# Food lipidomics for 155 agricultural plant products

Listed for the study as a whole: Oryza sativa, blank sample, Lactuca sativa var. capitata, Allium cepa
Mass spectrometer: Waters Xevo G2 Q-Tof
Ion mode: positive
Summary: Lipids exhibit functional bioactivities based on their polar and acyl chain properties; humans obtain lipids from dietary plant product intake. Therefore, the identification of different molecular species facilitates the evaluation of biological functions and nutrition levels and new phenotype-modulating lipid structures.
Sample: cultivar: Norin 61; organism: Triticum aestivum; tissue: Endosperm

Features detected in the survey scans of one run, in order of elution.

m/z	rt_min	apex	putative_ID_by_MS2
956.6275	3.83	1.1e5
742.5352	3.83	5.5e4
852.5570	3.83	2.5e4	PI 34:2, C43H79O13P [M+NH4]+
759.5625	3.83	5.1e3
747.5176	3.86	8.0e3
714.5486	3.89	4.1e4
768.5505	3.89	3.4e3
427.3775	3.93	3.2e4
764.5408	3.93	1.7e4	PG 34:2, C40H75O10P [M+NH4]+
444.4057	3.93	1.3e4
728.5206	3.97	9.4e4
932.6278	3.97	4.4e4
718.5407	3.97	1.4e4
599.5017	3.97	3.3e3
958.6432	4.00	5.9e5
756.5518	4.00	9.4e4	PC 34:3, C42H78NO8P [M+H]+
716.5656	4.00	5.0e4	C40H77NO9 [M+H]+
963.6002	4.00	2.0e4
810.5710	4.00	5.3e3
979.5610	4.00	2.5e3
744.5506	4.03	1.7e4
840.6186	4.03	1.5e4
782.5670	4.07	1.5e6
714.4989	4.07	2.7e3
854.5803	4.07	2.2e3
794.5748	4.10	1.0e5
740.5202	4.13	1.1e5	PE 36:4, C41H74NO8P [M+H]+
704.5202	4.13	5.5e4	C38H75NO8P+
411.3629	4.13	1.2e4
575.5013	4.13	3.7e3
934.6424	4.17	4.0e5
730.5364	4.17	7.5e4	C40H77NO8P+
940.5987	4.17	1.5e4
771.5699	4.17	7.7e3
650.5351	4.17	5.8e3
601.5136	4.17	2.7e3
758.4760	4.21	1.7e4
758.5669	4.24	1.2e6	C42H80NO8P [M+H]+
816.6188	4.24	9.8e3
399.3614	4.24	7.8e3
